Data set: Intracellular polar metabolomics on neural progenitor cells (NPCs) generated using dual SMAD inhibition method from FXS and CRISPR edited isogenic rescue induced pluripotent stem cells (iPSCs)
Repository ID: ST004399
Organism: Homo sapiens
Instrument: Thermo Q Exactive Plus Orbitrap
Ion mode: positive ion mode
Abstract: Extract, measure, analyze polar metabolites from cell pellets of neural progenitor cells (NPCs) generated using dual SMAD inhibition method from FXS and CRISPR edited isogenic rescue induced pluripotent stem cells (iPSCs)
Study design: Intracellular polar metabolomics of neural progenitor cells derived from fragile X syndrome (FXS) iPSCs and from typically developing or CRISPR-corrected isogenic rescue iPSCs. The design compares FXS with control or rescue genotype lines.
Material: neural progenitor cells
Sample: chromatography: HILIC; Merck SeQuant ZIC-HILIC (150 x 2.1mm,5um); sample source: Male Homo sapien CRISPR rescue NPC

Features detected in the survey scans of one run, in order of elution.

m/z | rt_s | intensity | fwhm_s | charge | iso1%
210.050 | 292 | 2.8e5 | 14 | - | -
106.106 | 292 | 2.5e5 | 53 | - | -
144.081 | 292 | 2.4e5 | 14 | - | -
150.077 | 292 | 2.1e5 | 90 | - | -
145.097 | 292 | 1.7e5 | 186 | - | -
146.117 | 292 | 1.4e5 | 40 | - | -
156.065 | 292 | 1.2e5 | 20 | - | -
276.144 | 292 | 9.8e4 | 23 | - | -
230.117 | 292 | 7.4e4 | 11 | - | -
316.189 | 292 | 6.6e4 | 16 | - | -
236.072 | 292 | 6.1e4 | 20 | - | -
294.154 | 293 | 1.5e5 | 22 | - | -
98.060 | 293 | 1.5e5 | 97 | - | -
107.049 | 293 | 1.2e5 | 17 | - | -
255.155 | 293 | 1.0e5 | 64 | - | -
87.056 | 293 | 9.9e4 | 143 | - | -
207.113 | 293 | 8.3e4 | 22 | - | -
128.082 | 293 | 7.6e4 | 73 | - | -
128.090 | 293 | 6.0e4 | 37 | - | -
126.103 | 294 | 5.6e5 | 20 | - | -
270.108 | 294 | 1.2e5 | 29 | - | -
105.070 | 294 | 9.9e4 | 17 | - | -
192.102 | 294 | 8.2e4 | 17 | - | -
208.144 | 296 | 2.2e5 | 140 | - | -
148.087 | 296 | 9.9e4 | 143 | - | -
114.128 | 296 | 7.6e4 | 132 | - | -
206.154 | 296 | 4.6e4 | 19 | - | -
229.154 | 297 | 1.5e5 | 19 | - | -
245.149 | 297 | 7.1e4 | 79 | - | -
177.138 | 297 | 5.9e4 | 9 | - | -
82.066 | 297 | 5.9e4 | 16 | - | -
117.066 | 297 | 5.9e4 | 11 | - | -
189.159 | 297 | 5.2e4 | 7 | - | -
139.098 | 299 | 3.0e5 | 16 | - | -
197.092 | 299 | 1.0e5 | 153 | - | -
213.159 | 299 | 8.3e4 | 62 | - | -
193.108 | 299 | 5.1e4 | 16 | - | -
178.086 | 299 | 4.8e4 | 7 | - | -
257.149 | 300 | 7.3e4 | 24 | - | -
281.116 | 300 | 4.4e4 | 11 | - | -
149.128 | 302 | 1.0e5 | 139 | - | -
132.149 | 302 | 8.2e4 | 43 | - | -
275.090 | 302 | 6.6e4 | 16 | - | -
200.058 | 302 | 5.9e4 | 30 | - | -
166.064 | 303 | 6.9e4 | 13 | - | -
122.077 | 303 | 6.8e4 | 16 | - | -
183.076 | 303 | 5.6e4 | 10 | - | -
118.082 | 305 | 1.6e5 | 20 | - | -
176.875 | 305 | 7.4e4 | 39 | - | -
135.092 | 305 | 6.7e4 | 36 | - | -
253.121 | 305 | 6.1e4 | 13 | - | -
140.126 | 305 | 5.2e4 | 19 | - | -
237.123 | 305 | 4.6e4 | 11 | - | -
296.045 | 305 | 4.3e4 | 7 | - | -
128.953 | 306 | 1.6e5 | 22 | - | -
125.038 | 306 | 1.6e5 | 87 | - | -
159.028 | 306 | 1.5e5 | 19 | - | -
208.108 | 306 | 9.0e4 | 112 | - | -
266.053 | 306 | 8.2e4 | 16 | - | -
238.118 | 306 | 5.9e4 | 11 | - | -
195.076 | 306 | 5.4e4 | 13 | - | -
187.144 | 306 | 5.4e4 | 10 | - | -
195.106 | 307 | 1.7e5 | 82 | - | -
124.044 | 307 | 7.6e4 | 24 | - | -
240.152 | 307 | 5.6e4 | 13 | - | -
115.050 | 307 | 5.4e4 | 11 | - | -
207.124 | 307 | 4.6e4 | 14 | - | -
228.123 | 307 | 4.3e4 | 11 | - | -
200.176 | 309 | 4.6e5 | 13 | - | -
139.086 | 309 | 2.7e5 | 146 | - | -
117.139 | 309 | 1.9e5 | 11 | - | -
250.079 | 309 | 1.3e5 | 14 | - | -
82.014 | 309 | 8.8e4 | 53 | - | -
147.055 | 309 | 6.0e4 | 34 | - | -
136.056 | 309 | 5.0e4 | 19 | - | -
85.076 | 310 | 2.6e5 | 136 | - | -
97.992 | 310 | 1.8e5 | 83 | - | -
203.102 | 310 | 1.2e5 | 26 | - | -
177.138 | 310 | 6.6e4 | 7 | - | -
122.085 | 310 | 5.9e4 | 11 | - | -
193.002 | 310 | 5.2e4 | 10 | - | -
120.102 | 312 | 2.0e5 | 26 | - | -
141.051 | 312 | 1.3e5 | 52 | - | -
180.087 | 312 | 6.3e4 | 33 | - | -
164.057 | 313 | 5.7e4 | 17 | - | -
142.097 | 315 | 1.8e5 | 90 | - | -
228.097 | 315 | 1.6e5 | 19 | - | -
89.108 | 315 | 1.4e5 | 99 | - | -
126.077 | 315 | 7.9e4 | 34 | - | -
112.095 | 315 | 6.8e4 | 33 | - | -
247.106 | 315 | 5.7e4 | 17 | - | -
129.139 | 316 | 2.4e5 | 33 | - | -
114.103 | 316 | 2.3e5 | 60 | - | -
262.164 | 316 | 1.4e5 | 17 | - | -
176.066 | 316 | 1.3e5 | 9 | - | -
236.124 | 316 | 1.3e5 | 9 | - | -
127.058 | 316 | 1.1e5 | 155 | - | -
221.092 | 316 | 9.7e4 | 13 | - | -
127.039 | 316 | 7.8e4 | 83 | - | -
154.050 | 316 | 6.5e4 | 20 | - | -
163.144 | 316 | 6.1e4 | 14 | - | -
117.066 | 316 | 5.5e4 | 7 | - | -
177.113 | 316 | 5.0e4 | 19 | - | -
140.082 | 317 | 2.0e5 | 139 | - | -
156.113 | 317 | 1.5e5 | 87 | - | -
210.079 | 317 | 1.0e5 | 9 | - | -
210.112 | 317 | 9.8e4 | 36 | - | -
212.103 | 317 | 9.1e4 | 11 | - | -
186.076 | 317 | 8.7e4 | 135 | - | -
73.085 | 317 | 7.0e4 | 43 | - | -
103.123 | 317 | 6.1e4 | 36 | - | -
189.160 | 317 | 5.5e4 | 11 | - | -
158.129 | 319 | 2.4e5 | 70 | - | -
339.373 | 319 | 1.7e5 | 40 | - | -
284.196 | 319 | 1.4e5 | 44 | - | -
428.275 | 319 | 1.2e5 | 37 | - | -
225.144 | 319 | 5.9e4 | 7 | - | -
146.165 | 320 | 4.2e5 | 52 | - | -
283.069 | 320 | 3.1e5 | 9 | - | -
144.113 | 320 | 2.0e5 | 42 | - | -
212.139 | 320 | 8.4e4 | 69 | - | -
166.134 | 320 | 7.6e4 | 37 | - | -
248.113 | 320 | 7.1e4 | 24 | - | -
128.118 | 322 | 2.3e5 | 44 | - | -
126.074 | 322 | 2.0e5 | 136 | - | -
165.102 | 322 | 1.7e5 | 97 | - | -
151.086 | 322 | 1.6e5 | 108 | - | -
139.106 | 322 | 1.5e5 | 52 | - | -
223.165 | 322 | 1.5e5 | 47 | - | -
101.108 | 322 | 1.5e5 | 43 | - | -
198.123 | 322 | 1.3e5 | 83 | - | -
158.040 | 322 | 1.2e5 | 17 | - | -
193.154 | 322 | 1.2e5 | 37 | - | -
120.091 | 322 | 1.1e5 | 106 | - | -
223.107 | 322 | 1.1e5 | 26 | - | -
182.165 | 322 | 1.0e5 | 64 | - | -
195.088 | 322 | 6.5e4 | 13 | - | -
195.113 | 323 | 2.1e5 | 97 | - | -
472.176 | 323 | 1.9e5 | 7 | - | -
227.139 | 323 | 1.9e5 | 44 | - | -
193.097 | 323 | 1.7e5 | 47 | - | -
211.107 | 323 | 1.6e5 | 92 | - | -
197.128 | 323 | 1.3e5 | 24 | - | -
178.133 | 323 | 1.2e5 | 56 | - | -
184.181 | 323 | 1.2e5 | 63 | - | -
177.102 | 323 | 1.2e5 | 77 | - | -
416.373 | 323 | 1.0e5 | 75 | - | -
230.149 | 323 | 1.0e5 | 46 | - | -
194.129 | 323 | 9.7e4 | 128 | - | -
383.217 | 323 | 9.3e4 | 164 | - | -
144.138 | 323 | 8.6e4 | 63 | - | -
142.134 | 323 | 8.1e4 | 43 | - | -
421.173 | 323 | 6.6e4 | 7 | - | -
165.066 | 323 | 5.8e4 | 9 | - | -
710.274 | 325 | 3.0e5 | 9 | - | -
759.266 | 325 | 2.1e5 | 11 | - | -
118.091 | 325 | 1.5e5 | 23 | - | -
299.174 | 325 | 1.4e5 | 6 | - | -
175.144 | 325 | 9.5e4 | 99 | - | -
72.045 | 325 | 7.5e4 | 32 | - | -
249.144 | 325 | 6.8e4 | 56 | - | -
162.076 | 326 | 3.1e5 | 20 | - | -
345.196 | 326 | 2.4e5 | 10 | - | -
396.227 | 326 | 1.7e5 | 11 | - | -
184.144 | 326 | 1.0e5 | 9 | - | -
362.175 | 327 | 2.4e5 | 9 | - | -
534.123 | 327 | 1.8e5 | 8 | - | -
374.160 | 327 | 1.5e5 | 11 | - | -
173.128 | 327 | 1.4e5 | 19 | - | -
317.083 | 327 | 1.2e5 | 6 | - | -
140.068 | 327 | 1.1e5 | 23 | - | -
176.118 | 327 | 1.0e5 | 21 | - | -
157.133 | 329 | 2.9e5 | 96 | - | -
155.118 | 329 | 2.5e5 | 39 | - | -
535.120 | 329 | 2.4e5 | 7 | - | -
187.108 | 329 | 2.2e5 | 133 | - | -
70.065 | 329 | 2.2e5 | 7 | - | -
115.075 | 329 | 2.1e5 | 20 | - | -
734.778 | 329 | 1.7e5 | 7 | - | -
154.086 | 329 | 1.5e5 | 11 | - | -
192.113 | 329 | 1.2e5 | 90 | - | -
133.076 | 329 | 1.1e5 | 108 | - | -
76.076 | 330 | 4.5e5 | 16 | - | -
409.211 | 330 | 3.1e5 | 27 | - | -
299.043 | 330 | 3.0e5 | 14 | - | -
85.029 | 330 | 2.6e5 | 13 | - | -
81.920 | 330 | 1.9e5 | 18 | - | -
235.074 | 332 | 3.0e5 | 23 | - | -
955.398 | 332 | 2.9e5 | 17 | - | -
136.021 | 332 | 1.5e5 | 73 | - | -
199.091 | 332 | 1.4e5 | 8 | - | -
451.196 | 333 | 3.8e5 | 24 | - | -
481.206 | 333 | 3.3e5 | 17 | - | -
74.060 | 333 | 2.9e5 | 8 | - | -
553.115 | 333 | 2.1e5 | 8 | - | -
143.118 | 333 | 1.4e5 | 37 | - | -
84.045 | 335 | 2.9e5 | 30 | - | -
481.195 | 335 | 2.4e5 | 14 | - | -
167.154 | 335 | 1.5e5 | 33 | - | -
760.359 | 336 | 2.5e5 | 18 | - | -
237.318 | 336 | 2.1e5 | 11 | - | -
240.912 | 336 | 2.1e5 | 14 | - | -
70.065 | 337 | 1.7e5 | 16 | - | -
607.238 | 339 | 6.0e5 | 13 | 1 | 56
312.194 | 339 | 4.9e5 | 20 | - | -
342.169 | 339 | 3.5e5 | 30 | - | -
286.159 | 339 | 3.2e5 | 24 | - | -
242.098 | 339 | 3.0e5 | 20 | - | -
261.075 | 339 | 2.8e5 | 31 | - | -
79.478 | 339 | 2.4e5 | 7 | - | -
735.275 | 339 | 2.1e5 | 21 | - | -
501.182 | 340 | 5.3e5 | 16 | - | -
242.113 | 340 | 4.8e5 | 20 | - | -
221.095 | 340 | 3.7e5 | 17 | - | -
106.086 | 340 | 3.6e5 | 16 | - | -
243.105 | 340 | 3.6e5 | 13 | - | -
119.300 | 340 | 3.0e5 | 17 | - | -
432.200 | 340 | 2.2e5 | 14 | - | -
836.376 | 340 | 2.2e5 | 24 | - | -
452.189 | 342 | 2.5e5 | 6 | - | -
166.086 | 342 | 1.8e5 | 8 | - | -
726.286 | 343 | 4.4e5 | 21 | 2 | 85
302.102 | 343 | 3.3e5 | 20 | - | -
238.991 | 343 | 3.1e5 | 10 | - | -
74.060 | 343 | 2.9e5 | 7 | - | -
356.184 | 343 | 1.7e5 | 7 | - | -
154.053 | 343 | 1.0e5 | 9 | - | -
607.739 | 344 | 4.2e5 | 23 | 2 | 81
406.167 | 344 | 3.4e5 | 23 | - | -
396.227 | 344 | 2.6e5 | 16 | - | -
91.054 | 344 | 2.0e5 | 27 | - | -
755.252 | 344 | 1.8e5 | 9 | - | -
361.183 | 346 | 5.2e5 | 31 | - | -
533.124 | 346 | 4.7e5 | 16 | 1 | 50
734.275 | 346 | 4.1e5 | 14 | 2 | 69
369.216 | 346 | 2.2e5 | 14 | - | -
131.162 | 346 | 2.0e5 | 17 | - | -
180.138 | 346 | 1.8e5 | 69 | - | -
365.157 | 346 | 1.8e5 | 29 | - | -
615.227 | 346 | 1.7e5 | 6 | - | -
194.092 | 346 | 1.5e5 | 62 | - | -
344.227 | 346 | 1.5e5 | 42 | - | -
300.201 | 346 | 1.3e5 | 20 | - | -
182.084 | 346 | 1.1e5 | 14 | - | -
213.094 | 346 | 1.1e5 | 7 | - | -
443.195 | 347 | 3.4e5 | 10 | - | -
155.118 | 347 | 2.7e5 | 61 | - | -
488.189 | 347 | 2.7e5 | 27 | 2 | 65
102.055 | 347 | 2.7e5 | 28 | - | -
374.160 | 347 | 2.0e5 | 16 | - | -
280.138 | 347 | 1.0e5 | 7 | - | -
135.027 | 347 | 1.0e5 | 11 | - | -
116.143 | 347 | 9.0e4 | 52 | - | -
382.211 | 349 | 3.3e5 | 20 | - | -
710.274 | 349 | 2.9e5 | 9 | - | -
775.238 | 349 | 1.4e5 | 10 | - | -
87.027 | 349 | 1.4e5 | 9 | - | -
453.209 | 349 | 8.5e4 | 34 | - | -
180.087 | 349 | 7.6e4 | 7 | - | -
130.050 | 350 | 3.5e5 | 20 | - | -
164.092 | 350 | 2.8e5 | 26 | - | -
759.266 | 350 | 2.4e5 | 7 | - | -
302.114 | 350 | 2.1e5 | 18 | - | -
172.060 | 350 | 9.0e4 | 13 | - | -
601.334 | 350 | 8.1e4 | 19 | - | -
186.123 | 352 | 4.6e5 | 106 | - | -
189.087 | 352 | 3.7e5 | 14 | - | -
248.149 | 352 | 3.4e5 | 16 | - | -
472.176 | 352 | 3.4e5 | 10 | - | -
171.076 | 352 | 1.8e5 | 6 | - | -
299.174 | 352 | 1.7e5 | 13 | - | -
134.117 | 352 | 1.2e5 | 30 | - | -
149.128 | 352 | 1.2e5 | 57 | - | -
148.116 | 352 | 1.1e5 | 46 | - | -
159.091 | 352 | 6.5e4 | 14 | - | -
283.069 | 353 | 3.4e5 | 13 | - | -
521.170 | 353 | 1.1e5 | 7 | - | -
126.066 | 353 | 1.0e5 | 36 | - | -
368.424 | 353 | 6.6e4 | 22 | - | -
122.096 | 353 | 6.4e4 | 19 | - | -
165.113 | 354 | 1.6e5 | 62 | - | -
118.083 | 354 | 1.5e5 | 13 | - | -
472.162 | 354 | 9.7e4 | 9 | - | -
119.060 | 354 | 7.1e4 | 44 | - | -
223.074 | 354 | 6.4e4 | 33 | - | -
277.104 | 356 | 1.4e5 | 39 | - | -
201.087 | 356 | 1.1e5 | 16 | - | -
261.030 | 356 | 1.1e5 | 23 | - | -
87.056 | 356 | 1.1e5 | 59 | - | -
388.253 | 356 | 9.0e4 | 37 | - | -
211.069 | 356 | 8.6e4 | 6 | - | -
148.087 | 356 | 8.5e4 | 47 | - | -
245.149 | 356 | 6.5e4 | 26 | - | -
128.082 | 356 | 6.4e4 | 7 | - | -
146.980 | 357 | 4.2e5 | 60 | - | -
202.107 | 357 | 3.2e5 | 31 | - | -
220.118 | 357 | 1.5e5 | 31 | - | -
193.154 | 357 | 1.4e5 | 89 | - | -
192.024 | 357 | 1.0e5 | 11 | - | -
112.039 | 357 | 8.9e4 | 46 | - | -
112.095 | 357 | 8.6e4 | 47 | - | -
120.081 | 357 | 7.7e4 | 44 | - | -
136.076 | 357 | 5.7e4 | 10 | - | -
163.144 | 357 | 5.6e4 | 11 | - | -
226.107 | 357 | 5.5e4 | 9 | - | -
133.097 | 359 | 2.2e5 | 57 | - | -
153.066 | 359 | 1.3e5 | 52 | - | -
221.092 | 359 | 6.8e4 | 7 | - | -
202.155 | 359 | 5.4e4 | 17 | - | -
172.116 | 360 | 3.0e5 | 110 | - | -
186.076 | 360 | 1.4e5 | 22 | - | -
304.299 | 360 | 1.2e5 | 23 | - | -
150.102 | 360 | 9.9e4 | 52 | - | -
204.086 | 362 | 2.2e5 | 34 | - | -
360.362 | 362 | 1.5e5 | 43 | - | -
169.072 | 362 | 1.0e5 | 46 | - | -
96.064 | 362 | 9.1e4 | 49 | - | -
119.086 | 362 | 7.8e4 | 43 | - | -
88.095 | 362 | 7.6e4 | 43 | - | -
121.040 | 362 | 6.9e4 | 10 | - | -
147.055 | 362 | 6.5e4 | 20 | - | -
228.134 | 362 | 6.2e4 | 33 | - | -
313.175 | 362 | 5.9e4 | 7 | - | -
266.074 | 363 | 2.0e5 | 14 | - | -
381.078 | 363 | 7.9e4 | 6 | - | -
89.071 | 363 | 6.9e4 | 42 | - | -
126.077 | 363 | 6.1e4 | 30 | - | -
89.060 | 363 | 6.0e4 | 33 | - | -
109.076 | 364 | 4.4e5 | 104 | - | -
244.079 | 364 | 1.8e5 | 44 | - | -
132.065 | 364 | 9.5e4 | 44 | - | -
222.097 | 364 | 8.0e4 | 13 | - | -
207.017 | 364 | 7.3e4 | 30 | - | -
331.168 | 364 | 7.2e4 | 14 | - | -
365.206 | 364 | 6.7e4 | 39 | - | -
161.096 | 364 | 6.3e4 | 39 | - | -
212.086 | 364 | 5.5e4 | 13 | - | -
155.137 | 364 | 4.9e4 | 10 | - | -
138.055 | 366 | 2.6e5 | 23 | - | -
244.092 | 366 | 1.7e5 | 13 | - | -
114.128 | 366 | 7.1e4 | 39 | - | -
355.368 | 366 | 4.6e4 | 14 | - | -
145.097 | 367 | 2.0e5 | 82 | - | -
141.066 | 367 | 1.9e5 | 57 | - | -
167.093 | 367 | 1.8e5 | 86 | - | -
101.071 | 367 | 1.3e5 | 94 | - | -
170.081 | 367 | 1.0e5 | 56 | - | -
175.086 | 367 | 8.6e4 | 37 | - | -
270.217 | 367 | 7.8e4 | 26 | - | -
210.133 | 367 | 7.2e4 | 39 | - | -
150.077 | 369 | 2.5e5 | 46 | - | -
232.040 | 369 | 1.9e5 | 30 | - | -
91.055 | 369 | 1.9e5 | 17 | - | -
168.149 | 369 | 1.3e5 | 54 | - | -
157.061 | 369 | 1.1e5 | 19 | - | -
157.170 | 369 | 7.9e4 | 32 | - | -
233.078 | 369 | 7.3e4 | 16 | - | -
149.082 | 369 | 7.3e4 | 22 | - | -
230.102 | 369 | 5.9e4 | 10 | - | -
248.113 | 369 | 5.7e4 | 11 | - | -
136.056 | 369 | 4.8e4 | 19 | - | -
255.243 | 369 | 4.7e4 | 11 | - | -
123.092 | 370 | 2.1e5 | 116 | - | -
142.050 | 370 | 1.1e5 | 52 | - | -
182.165 | 370 | 1.1e5 | 103 | - | -
162.076 | 370 | 1.0e5 | 57 | - | -
161.071 | 370 | 7.1e4 | 32 | - | -
75.057 | 370 | 6.3e4 | 24 | - | -
87.044 | 370 | 5.5e4 | 7 | - | -
193.118 | 372 | 6.1e5 | 13 | - | -
282.119 | 372 | 5.5e5 | 17 | 1 | 15
151.097 | 372 | 1.3e5 | 54 | - | -
196.144 | 372 | 7.3e4 | 22 | - | -
142.097 | 373 | 2.4e5 | 47 | - | -
134.081 | 373 | 1.7e5 | 43 | - | -
185.128 | 373 | 1.1e5 | 107 | - | -
208.133 | 373 | 1.1e5 | 50 | - | -
237.123 | 373 | 8.2e4 | 14 | - | -
212.104 | 373 | 7.8e4 | 22 | - | -
140.126 | 373 | 7.3e4 | 44 | - | -
72.045 | 373 | 6.3e4 | 22 | - | -
254.160 | 373 | 5.7e4 | 16 | - | -
278.903 | 373 | 5.2e4 | 14 | - | -
277.199 | 374 | 1.3e5 | 52 | - | -
416.373 | 374 | 1.1e5 | 53 | - | -
275.090 | 376 | 8.8e4 | 34 | - | -
154.050 | 376 | 5.6e4 | 11 | - | -
177.138 | 376 | 5.2e4 | 19 | - | -
187.108 | 377 | 3.9e5 | 32 | - | -
113.071 | 377 | 3.3e5 | 60 | - | -
152.057 | 377 | 3.1e5 | 26 | - | -
128.954 | 377 | 1.9e5 | 33 | - | -
212.118 | 377 | 1.7e5 | 109 | - | -
163.098 | 377 | 1.0e5 | 47 | - | -
232.154 | 377 | 8.1e4 | 20 | - | -
154.053 | 377 | 6.9e4 | 42 | - | -
112.087 | 379 | 5.8e5 | 59 | - | -
213.123 | 379 | 5.4e5 | 59 | - | -
107.061 | 379 | 4.6e5 | 49 | - | -
130.123 | 379 | 2.9e5 | 81 | - | -
